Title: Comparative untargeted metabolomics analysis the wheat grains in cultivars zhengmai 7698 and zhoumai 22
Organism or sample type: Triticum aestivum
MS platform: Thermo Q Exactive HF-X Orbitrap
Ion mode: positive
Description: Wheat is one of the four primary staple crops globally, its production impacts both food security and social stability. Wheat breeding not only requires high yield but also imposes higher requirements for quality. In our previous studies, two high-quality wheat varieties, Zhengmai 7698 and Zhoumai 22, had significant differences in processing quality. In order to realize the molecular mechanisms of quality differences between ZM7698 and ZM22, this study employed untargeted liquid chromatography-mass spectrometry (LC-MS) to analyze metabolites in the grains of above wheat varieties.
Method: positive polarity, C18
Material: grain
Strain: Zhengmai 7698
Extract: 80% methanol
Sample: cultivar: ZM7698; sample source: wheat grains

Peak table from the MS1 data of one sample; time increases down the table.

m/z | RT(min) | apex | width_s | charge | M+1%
247.1289 | 4.98 | 3.5e6 | 7 | - | -
199.1555 | 5.00 | 2.1e7 | 5 | 1 | 10
315.1051 | 5.00 | 1.4e7 | 7 | 1 | 12
180.0631 | 5.00 | 9.3e6 | 6 | - | -
135.0805 | 5.00 | 9.2e6 | 6 | - | -
515.1375 | 5.00 | 8.7e6 | 5 | 1 | 22
118.0654 | 5.00 | 4.6e6 | 5 | - | -
210.0503 | 5.00 | 4.5e6 | 5 | - | -
192.0632 | 5.00 | 4.4e6 | 6 | - | -
279.1341 | 5.00 | 3.6e6 | 7 | - | -
188.0683 | 5.01 | 1.6e7 | 5 | 1 | 11
103.0546 | 5.01 | 1.4e7 | 5 | 1 | 14
131.0492 | 5.01 | 1.1e7 | 5 | 1 | 10
149.0598 | 5.01 | 1.0e7 | 7 | 1 | 10
109.0651 | 5.01 | 6.3e6 | 7 | - | -
107.0495 | 5.01 | 5.5e6 | 9 | - | -
413.1419 | 5.01 | 4.4e6 | 5 | - | -
119.0732 | 5.01 | 3.6e6 | 5 | - | -
158.0813 | 5.01 | 3.3e6 | 7 | - | -
353.0844 | 5.01 | 3.3e6 | 7 | - | -
793.2349 | 5.02 | 7.6e6 | 9 | 1 | 35
367.1124 | 5.02 | 4.7e6 | 5 | - | -
545.1479 | 5.02 | 4.5e6 | 5 | - | -
359.1461 | 5.03 | 1.3e7 | 5 | 1 | 17
328.2232 | 5.03 | 9.8e6 | 5 | 1 | 16
284.1493 | 5.03 | 7.6e6 | 5 | 1 | 15
217.1049 | 5.04 | 1.4e7 | 8 | 1 | 9
384.1150 | 5.04 | 7.2e6 | 5 | - | -
150.1278 | 5.04 | 5.0e6 | 7 | - | -
221.0924 | 5.04 | 4.4e6 | 5 | - | -
287.1102 | 5.04 | 4.1e6 | 8 | - | -
225.0761 | 5.04 | 3.7e6 | 6 | - | -
515.1738 | 5.04 | 3.3e6 | 7 | - | -
382.1710 | 5.05 | 4.0e6 | 7 | - | -
496.1417 | 5.06 | 1.3e7 | 6 | 1 | 22
324.0785 | 5.06 | 4.0e6 | 8 | 2 | 28
162.0551 | 5.06 | 3.9e6 | 10 | - | -
128.0708 | 5.06 | 3.8e6 | 7 | - | -
132.0445 | 5.06 | 3.3e6 | 7 | - | -
330.1160 | 5.07 | 1.7e7 | 5 | 1 | 15
308.1341 | 5.07 | 1.1e7 | 5 | 1 | 11
202.1076 | 5.07 | 9.9e6 | 5 | 1 | 8
184.0971 | 5.07 | 5.2e6 | 5 | - | -
626.2294 | 5.07 | 5.1e6 | 7 | 1 | 29
451.1789 | 5.07 | 4.6e6 | 15 | 1 | 18
273.1211 | 5.08 | 1.6e7 | 7 | 1 | 14
251.1392 | 5.08 | 1.2e7 | 5 | 1 | 14
290.0912 | 5.08 | 8.1e6 | 5 | 1 | 13
555.3177 | 5.08 | 6.7e6 | 5 | 1 | 34
693.2217 | 5.08 | 5.5e6 | 6 | 1 | 30
547.2894 | 5.08 | 4.1e6 | 4 | 1 | 35
264.0821 | 5.08 | 3.9e6 | 5 | - | -
427.1212 | 5.08 | 3.8e6 | 7 | - | -
303.1053 | 5.09 | 1.7e7 | 8 | 1 | 11
252.0729 | 5.09 | 1.3e7 | 7 | 1 | 9
151.0053 | 5.09 | 1.1e7 | 49 | - | -
368.1203 | 5.09 | 9.4e6 | 5 | - | -
185.0421 | 5.09 | 6.3e6 | 7 | - | -
137.0573 | 5.09 | 3.8e6 | 5 | - | -
405.1370 | 5.11 | 2.1e7 | 6 | 1 | 18
130.0976 | 5.11 | 1.3e7 | 5 | - | -
391.1045 | 5.11 | 1.1e7 | 5 | 2 | 36
355.1138 | 5.11 | 4.6e6 | 5 | - | -
377.0957 | 5.11 | 4.0e6 | 5 | - | -
383.0951 | 5.12 | 1.6e7 | 5 | 1 | 18
235.1444 | 5.12 | 8.8e6 | 6 | 1 | 14
235.0579 | 5.12 | 6.6e6 | 5 | - | -
675.2114 | 5.12 | 5.7e6 | 7 | 1 | 30
230.0427 | 5.12 | 3.8e6 | 5 | - | -
213.0763 | 5.12 | 3.7e6 | 8 | - | -
383.2291 | 5.13 | 1.2e7 | 5 | 1 | 21
147.0441 | 5.13 | 1.0e7 | 8 | 1 | 11
270.1652 | 5.13 | 7.1e6 | 4 | 2 | 31
393.2861 | 5.13 | 6.1e6 | 5 | 1 | 21
154.0500 | 5.13 | 5.1e6 | 5 | - | -
273.1347 | 5.13 | 4.2e6 | 5 | - | -
349.2600 | 5.13 | 4.1e6 | 5 | - | -
191.0705 | 5.13 | 3.9e6 | 6 | - | -
375.2393 | 5.13 | 3.7e6 | 5 | - | -
365.0879 | 5.14 | 7.8e6 | 5 | 1 | 16
645.2004 | 5.14 | 6.5e6 | 8 | 1 | 31
136.1121 | 5.14 | 4.9e6 | 12 | - | -
569.3338 | 5.15 | 1.1e7 | 5 | 1 | 33
667.2856 | 5.15 | 8.5e6 | 6 | 2 | 51
403.1217 | 5.15 | 5.0e6 | 5 | - | -
153.0549 | 5.15 | 4.5e6 | 5 | - | -
889.0442 | 5.15 | 3.3e6 | 4 | 3 | 163
185.0812 | 5.16 | 2.5e7 | 5 | 1 | 10
561.3051 | 5.16 | 1.1e7 | 7 | 1 | 33
526.2134 | 5.16 | 6.4e6 | 5 | 1 | 23
667.0346 | 5.16 | 5.9e6 | 5 | 2 | 121
335.1239 | 5.16 | 5.4e6 | 8 | 1 | 15
243.0863 | 5.16 | 4.6e6 | 9 | - | -
335.0773 | 5.16 | 3.3e6 | 5 | - | -
164.0343 | 5.17 | 2.2e7 | 5 | 1 | 9
261.1311 | 5.17 | 2.0e7 | 5 | 1 | 10
387.1915 | 5.17 | 1.8e7 | 5 | 1 | 22
231.1277 | 5.17 | 1.2e7 | 5 | - | -
265.0685 | 5.17 | 1.1e7 | 5 | 1 | 12
476.1339 | 5.17 | 1.0e7 | 5 | 1 | 22
